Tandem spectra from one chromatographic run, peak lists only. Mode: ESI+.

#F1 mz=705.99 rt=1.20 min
very strong, above 50% of base peak: [644.01; 705.98]
strong, 15-50%: [602.01; 622.02]
medium, 4-15%: [252.93; 267.99; 277.93; 327.13; 334.25; 394.52; 582.02; 603.03; 681.80; 705.90]

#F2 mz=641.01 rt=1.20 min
very strong, above 50% of base peak: [602.03; 641.01]
strong, 15-50%: [562.02]
medium, 4-15%: [188.01; 234.91; 238.93; 254.93; 317.50; 373.97; 501.99; 571.62; 603.02; 622.04; 637.98]

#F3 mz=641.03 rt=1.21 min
very strong, above 50% of base peak: [602.02; 641.01]
medium, 4-15%: [149.95; 188.01; 243.94; 260.73; 297.49; 300.99; 518.00; 542.00; 562.01; 562.67; 603.03; 637.97]

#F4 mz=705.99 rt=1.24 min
very strong, above 50% of base peak: [644.01; 705.98]
medium, 4-15%: [338.50; 368.95; 377.01; 519.00; 570.57; 602.02; 603.02; 622.04; 641.00; 645.02; 645.97; 650.02]

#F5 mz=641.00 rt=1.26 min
very strong, above 50% of base peak: [602.02; 641.00]
strong, 15-50%: [254.93; 328.01; 348.51; 562.01; 582.02; 597.95; 603.05; 640.95]
medium, 4-15%: [246.92; 265.95; 318.97; 591.97]

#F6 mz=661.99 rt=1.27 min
very strong, above 50% of base peak: [622.03]
strong, 15-50%: [331.96; 413.97; 659.99]
medium, 4-15%: [288.94; 306.50; 325.64; 411.99; 540.00; 575.94; 590.59; 602.00; 626.46; 661.99]

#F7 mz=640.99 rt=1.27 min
very strong, above 50% of base peak: [641.00]
strong, 15-50%: [562.01; 582.02; 602.02; 603.02; 622.03]
medium, 4-15%: [180.89; 243.95; 252.93; 435.98; 501.99; 518.00; 581.75; 638.00]

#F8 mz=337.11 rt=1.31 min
very strong, above 50% of base peak: [337.10]
medium, 4-15%: [140.96; 214.96; 220.98; 233.89; 251.44; 264.95; 281.10; 296.93; 313.95; 319.20; 331.22; 337.01]

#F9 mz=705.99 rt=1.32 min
very strong, above 50% of base peak: [644.01; 705.98]
strong, 15-50%: [645.01]
medium, 4-15%: [88.12; 414.96; 536.32; 540.00; 582.01; 602.02; 606.78; 622.02; 643.93; 646.25; 705.91]

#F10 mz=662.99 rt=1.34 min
very strong, above 50% of base peak: [622.03]
strong, 15-50%: [267.94; 641.01; 659.99]
medium, 4-15%: [247.94; 287.94; 290.93; 291.95; 308.95; 406.90; 477.99; 540.01; 621.95; 623.04]

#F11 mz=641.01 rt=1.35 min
very strong, above 50% of base peak: [641.00]
strong, 15-50%: [602.03]
medium, 4-15%: [284.95; 290.93; 318.48; 393.97; 454.00; 459.93; 518.02; 525.38; 570.53; 582.01; 583.44; 603.02]

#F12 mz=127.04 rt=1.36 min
very strong, above 50% of base peak: [84.97; 127.05]
strong, 15-50%: [102.98]
medium, 4-15%: [84.05; 109.07; 120.99; 127.11]

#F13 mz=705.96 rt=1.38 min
very strong, above 50% of base peak: [644.01]
strong, 15-50%: [602.02; 705.98]
medium, 4-15%: [149.02; 399.14; 522.82; 561.00; 582.02; 643.94; 645.01; 646.02; 677.98; 685.98; 705.90]

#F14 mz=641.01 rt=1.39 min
very strong, above 50% of base peak: [602.02; 641.00]
strong, 15-50%: [582.01]
medium, 4-15%: [254.93; 309.96; 327.48; 330.96; 348.86; 371.97; 456.00; 518.00; 540.02; 583.03; 603.03]

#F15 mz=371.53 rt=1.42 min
very strong, above 50% of base peak: [348.51]
strong, 15-50%: [297.49; 317.50; 339.00; 357.50]
medium, 4-15%: [170.97; 229.92; 268.95; 276.48; 331.51; 337.50; 338.49; 349.49; 357.41]

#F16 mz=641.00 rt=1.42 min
very strong, above 50% of base peak: [602.02; 641.00]
strong, 15-50%: [602.08; 603.05]
medium, 4-15%: [331.94; 332.94; 351.95; 353.95; 440.93; 540.02; 542.01; 552.81; 631.50; 639.44]

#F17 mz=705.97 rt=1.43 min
very strong, above 50% of base peak: [644.01; 705.98]
strong, 15-50%: [602.03; 645.00]
medium, 4-15%: [230.92; 379.96; 455.94; 562.02; 582.01; 593.96; 622.04; 641.00; 677.99; 685.97]

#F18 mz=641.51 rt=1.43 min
very strong, above 50% of base peak: [602.03]
strong, 15-50%: [227.93; 244.93; 246.92; 288.93; 298.49; 518.00; 542.00; 582.00; 603.02; 604.03; 637.97; 641.48; 641.53]

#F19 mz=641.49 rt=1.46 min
very strong, above 50% of base peak: [602.03]
strong, 15-50%: [268.95; 268.99; 318.00; 354.86; 435.99; 453.99; 455.98; 519.99; 562.00; 582.02; 597.97; 622.02; 641.50]

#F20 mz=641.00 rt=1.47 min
very strong, above 50% of base peak: [602.03; 641.00]
strong, 15-50%: [603.02]
medium, 4-15%: [317.50; 435.98; 477.98; 489.17; 518.00; 540.01; 571.40; 576.25; 581.98; 622.03; 637.98]

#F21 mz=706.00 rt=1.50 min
very strong, above 50% of base peak: [644.01]
strong, 15-50%: [602.04; 645.00; 705.99]
medium, 4-15%: [251.21; 393.98; 397.51; 458.00; 459.20; 562.02; 602.01; 643.89; 650.71; 683.23]

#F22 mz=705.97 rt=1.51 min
very strong, above 50% of base peak: [644.02; 705.99]
strong, 15-50%: [518.00; 602.02; 603.03; 645.02]
medium, 4-15%: [83.03; 298.91; 498.01; 519.03; 577.98; 623.02; 638.22; 646.06]

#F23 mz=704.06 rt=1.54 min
very strong, above 50% of base peak: [644.01]
strong, 15-50%: [645.01]
medium, 4-15%: [245.94; 272.94; 296.49; 331.94; 333.96; 493.99; 535.80; 601.88; 601.99; 602.02; 622.04; 677.98]

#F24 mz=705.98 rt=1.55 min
very strong, above 50% of base peak: [644.01; 705.98]
medium, 4-15%: [397.52; 398.01; 415.00; 582.02; 602.02; 622.02; 641.02; 644.10; 645.02; 646.05; 649.99; 685.98]

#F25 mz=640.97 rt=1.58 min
very strong, above 50% of base peak: [602.02; 641.00]
medium, 4-15%: [244.91; 263.96; 271.94; 287.95; 288.98; 290.53; 331.95; 435.98; 562.01; 602.41; 622.07; 639.15]

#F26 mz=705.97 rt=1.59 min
very strong, above 50% of base peak: [644.01; 705.99]
strong, 15-50%: [602.02]
medium, 4-15%: [289.95; 393.97; 397.52; 575.79; 622.02; 643.92; 645.01]
weak, below 4%: [84.09; 246.92; 527.57; 642.51]

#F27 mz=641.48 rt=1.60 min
very strong, above 50% of base peak: [602.03]
strong, 15-50%: [331.96; 518.01; 582.02; 603.03; 631.00; 641.51]
medium, 4-15%: [288.94; 298.48; 308.49; 351.97; 414.96; 458.00; 604.03]

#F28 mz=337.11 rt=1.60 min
very strong, above 50% of base peak: [337.10]
medium, 4-15%: [200.99; 215.06; 232.94; 239.84; 270.93; 284.13; 284.94; 294.87; 294.90; 296.37; 311.70; 335.21; 337.35]

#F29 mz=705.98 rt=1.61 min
very strong, above 50% of base peak: [644.02; 705.98]
strong, 15-50%: [602.02; 622.03]
medium, 4-15%: [87.06; 260.16; 334.46; 482.27; 582.02; 583.01; 595.98; 645.01; 689.59; 701.75]

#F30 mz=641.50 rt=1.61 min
very strong, above 50% of base peak: [602.02; 641.51]
strong, 15-50%: [317.50; 542.02; 562.00; 582.03; 601.93; 602.10; 603.03; 604.02]
medium, 4-15%: [124.68; 158.38; 331.95; 339.00]

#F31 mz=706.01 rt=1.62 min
very strong, above 50% of base peak: [644.01; 705.99]
strong, 15-50%: [602.02; 645.01]
medium, 4-15%: [247.93; 268.92; 455.98; 519.99; 522.92; 582.01; 603.04; 622.02; 677.99; 685.96]

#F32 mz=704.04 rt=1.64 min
very strong, above 50% of base peak: [644.01]
strong, 15-50%: [602.03; 645.01]
medium, 4-15%: [183.96; 294.18; 318.67; 397.04; 400.53; 435.99; 468.93; 542.00; 641.00; 677.99; 685.99]

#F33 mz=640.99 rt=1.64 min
very strong, above 50% of base peak: [641.00]
strong, 15-50%: [518.01; 602.03]
medium, 4-15%: [212.98; 248.99; 254.93; 296.93; 395.70; 439.97; 447.82; 542.01; 582.02; 603.03; 640.92]

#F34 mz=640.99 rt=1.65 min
very strong, above 50% of base peak: [641.00]
strong, 15-50%: [602.02]
medium, 4-15%: [229.01; 246.92; 255.47; 313.95; 331.95; 435.98; 497.99; 517.99; 540.00; 561.99; 582.02; 603.03]

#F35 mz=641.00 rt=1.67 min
very strong, above 50% of base peak: [602.02; 641.00]
strong, 15-50%: [562.01; 637.98]
medium, 4-15%: [212.92; 274.93; 327.49; 393.96; 438.99; 522.00; 564.65; 582.02; 601.96; 603.03]

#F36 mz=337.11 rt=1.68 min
very strong, above 50% of base peak: [337.11]
medium, 4-15%: [158.99; 225.08; 233.96; 249.07; 271.12; 281.07; 287.93; 298.89; 299.15; 314.22; 331.21; 335.04; 335.20]

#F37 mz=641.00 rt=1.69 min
very strong, above 50% of base peak: [602.02; 641.00]
strong, 15-50%: [582.03]
medium, 4-15%: [246.92; 317.49; 318.50; 485.13; 518.00; 538.02; 540.00; 562.02; 570.95; 593.07; 603.03]

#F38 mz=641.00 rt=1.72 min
very strong, above 50% of base peak: [641.00]
strong, 15-50%: [602.03]
medium, 4-15%: [393.98; 455.98; 520.00]
weak, below 4%: [191.97; 247.90; 271.95; 274.93; 497.44; 538.02; 582.01; 601.96; 619.96]

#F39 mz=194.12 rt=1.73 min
very strong, above 50% of base peak: [194.12]
strong, 15-50%: [135.05]
medium, 4-15%: [89.06; 116.97; 147.96; 191.03]

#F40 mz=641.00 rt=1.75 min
very strong, above 50% of base peak: [602.03; 641.00]
strong, 15-50%: [582.02]
medium, 4-15%: [313.94; 328.50; 338.50; 493.23; 518.01; 518.03; 540.01; 542.01; 562.02; 637.97; 640.90]

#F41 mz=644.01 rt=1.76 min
very strong, above 50% of base peak: [644.01]
strong, 15-50%: [641.00]
medium, 4-15%: [602.02; 641.51]
weak, below 4%: [318.50; 327.50; 453.97; 518.00; 538.00; 542.01; 582.02; 603.02; 643.84; 644.19]

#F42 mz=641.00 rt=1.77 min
very strong, above 50% of base peak: [602.02; 641.01]
strong, 15-50%: [603.02]
medium, 4-15%: [288.49; 293.51; 311.00; 318.46; 330.94; 393.96; 477.99; 538.01; 540.00; 562.00; 582.02]

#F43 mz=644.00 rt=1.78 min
very strong, above 50% of base peak: [644.01]
strong, 15-50%: [602.03; 641.00]
medium, 4-15%: [641.52; 643.92]
weak, below 4%: [277.47; 288.48; 288.95; 313.94; 435.99; 542.00; 582.02; 640.94; 642.00]

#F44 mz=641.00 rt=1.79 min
very strong, above 50% of base peak: [641.00]
strong, 15-50%: [602.02]
medium, 4-15%: [204.98; 248.98; 309.95; 394.96; 435.98; 518.00; 540.02; 552.92; 582.02; 603.02; 622.03; 640.84]

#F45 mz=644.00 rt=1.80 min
very strong, above 50% of base peak: [644.01]
medium, 4-15%: [518.01; 540.01; 602.03; 641.00; 641.51]
weak, below 4%: [232.93; 390.35; 415.98; 518.04; 603.02; 637.98; 640.91; 642.01]

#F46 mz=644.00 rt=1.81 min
very strong, above 50% of base peak: [644.01]
strong, 15-50%: [641.00]
medium, 4-15%: [602.02; 641.51]
weak, below 4%: [283.92; 540.00; 573.19; 582.03; 603.04; 622.00; 641.67; 642.02; 643.85; 643.91]

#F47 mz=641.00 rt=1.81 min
very strong, above 50% of base peak: [602.02; 641.01]
strong, 15-50%: [640.94]
medium, 4-15%: [114.11; 246.93; 266.48; 298.49; 351.97; 393.98; 518.00; 523.01; 562.01; 582.01; 603.01]

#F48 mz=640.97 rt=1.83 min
very strong, above 50% of base peak: [602.02; 641.00]
strong, 15-50%: [518.00]
medium, 4-15%: [317.46; 317.68; 349.01; 455.99; 541.99; 562.02; 579.53; 582.01; 601.96; 603.02; 637.97]

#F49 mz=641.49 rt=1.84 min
very strong, above 50% of base peak: [602.03; 641.50]
strong, 15-50%: [582.02; 603.02]
medium, 4-15%: [297.45; 328.49; 373.96; 435.97; 436.99; 540.01; 604.03; 631.51; 637.97; 639.97]

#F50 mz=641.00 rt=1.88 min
very strong, above 50% of base peak: [641.00]
strong, 15-50%: [602.03]
medium, 4-15%: [455.99; 540.01; 562.02; 603.03]
weak, below 4%: [168.01; 254.93; 289.48; 349.74; 478.01; 500.00; 518.00; 522.00]

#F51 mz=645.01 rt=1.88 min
very strong, above 50% of base peak: [602.03; 645.01]
strong, 15-50%: [216.87; 250.13; 334.96; 543.01; 563.02; 613.46; 618.69; 633.99; 641.51; 644.93]
medium, 4-15%: [346.84; 642.03]

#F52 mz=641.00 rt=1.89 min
very strong, above 50% of base peak: [602.02; 641.01]
strong, 15-50%: [265.95; 582.01; 603.02; 617.97]
medium, 4-15%: [186.96; 282.97; 312.00; 329.95; 443.21; 459.97; 518.00; 579.94]

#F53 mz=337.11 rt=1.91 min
very strong, above 50% of base peak: [337.10]
medium, 4-15%: [251.02; 318.99; 337.07]
weak, below 4%: [99.99; 178.89; 229.08; 288.05; 292.85; 292.93; 304.24; 304.88; 304.95; 310.95]

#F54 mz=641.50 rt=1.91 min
very strong, above 50% of base peak: [602.02; 641.51]
medium, 4-15%: [125.99; 204.98; 209.06; 285.50; 286.97; 477.98; 518.00; 573.02; 582.03; 603.03; 639.96; 641.46]

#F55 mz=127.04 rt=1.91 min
very strong, above 50% of base peak: [127.04]
strong, 15-50%: [84.97]
medium, 4-15%: [83.06; 85.96; 99.01; 102.98; 110.07; 111.04; 112.54; 120.99]

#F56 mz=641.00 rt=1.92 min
very strong, above 50% of base peak: [641.00]
strong, 15-50%: [602.02]
medium, 4-15%: [254.93; 353.95; 393.97; 413.96; 599.95; 603.03; 641.26]
weak, below 4%: [354.93; 455.98; 498.00; 540.01; 627.13]

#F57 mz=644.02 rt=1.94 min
very strong, above 50% of base peak: [644.01]
strong, 15-50%: [641.00]
medium, 4-15%: [602.02; 641.51]
weak, below 4%: [240.41; 272.98; 283.25; 371.97; 522.01; 562.02; 582.02; 599.96; 603.03; 640.93]

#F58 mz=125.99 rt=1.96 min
very strong, above 50% of base peak: [84.97]
medium, 4-15%: [83.06; 85.97; 99.01; 102.97; 120.99; 126.06]

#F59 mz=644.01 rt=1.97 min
very strong, above 50% of base peak: [644.01]
strong, 15-50%: [641.01]
medium, 4-15%: [602.02; 641.50]
weak, below 4%: [289.94; 298.95; 311.95; 540.02; 542.00; 578.96; 582.02; 603.04; 642.01; 643.91]

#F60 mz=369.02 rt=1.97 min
very strong, above 50% of base peak: [348.50; 357.50]
strong, 15-50%: [245.94; 288.49; 297.49; 316.50; 328.50; 338.51; 347.52]
medium, 4-15%: [246.92; 282.45; 317.51; 349.00; 357.40]

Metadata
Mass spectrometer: impact
Run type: blank
Method: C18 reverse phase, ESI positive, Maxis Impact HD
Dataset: Malawi Legume Study
Tags: Stool, metabolomics
